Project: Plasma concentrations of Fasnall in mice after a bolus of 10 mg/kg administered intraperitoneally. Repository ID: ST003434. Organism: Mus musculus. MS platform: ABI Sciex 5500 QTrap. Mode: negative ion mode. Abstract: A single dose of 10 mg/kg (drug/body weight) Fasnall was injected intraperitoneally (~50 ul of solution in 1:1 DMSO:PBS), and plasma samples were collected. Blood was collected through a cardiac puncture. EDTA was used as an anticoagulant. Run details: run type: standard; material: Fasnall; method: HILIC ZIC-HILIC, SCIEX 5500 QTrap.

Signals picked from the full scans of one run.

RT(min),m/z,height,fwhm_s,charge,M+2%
1.34,255.230,2.5e4,53,-,-
1.37,227.202,4.3e3,21,-,-
1.39,253.217,5.5e3,14,-,-
1.47,143.108,6.6e4,11,-,-
1.53,269.249,2.6e3,32,-,-
2.80,44.998,1.7e6,121,-,-
2.83,73.030,2.6e5,8,-,-
2.83,88.052,2.8e4,12,-,-
2.86,87.009,1.0e5,8,-,-
2.86,71.014,6.5e2,14,-,-
2.96,59.015,7.0e4,75,-,-
3.03,59.014,5.3e5,75,-,-
5.57,78.960,2.9e2,8,-,-
6.03,78.960,2.9e2,16,-,-
6.23,79.957,2.2e3,12,-,-
6.32,128.035,2.5e2,15,-,-
6.54,73.033,4.9e3,104,-,-
6.65,102.056,3.6e3,46,-,-
6.65,99.009,1.8e3,87,-,-
6.71,88.040,1.9e3,14,-,-
6.80,74.007,7.4e2,19,-,-
6.83,120.012,4.3e4,7,-,-
6.86,120.012,7.6e3,12,-,-
7.04,115.004,9.4e3,27,-,-
7.32,120.012,1.2e4,6,-,-
7.38,115.004,1.1e4,82,-,-
7.41,87.009,1.6e3,37,-,-
7.50,120.012,1.9e4,9,-,-
7.53,74.007,1.0e3,17,-,-
7.63,120.012,8.5e3,9,-,-
7.74,120.012,2.4e4,6,-,-
7.91,71.014,4.6e3,38,-,-
8.44,71.014,5.4e3,8,-,-
8.92,173.009,2.2e4,86,-,-
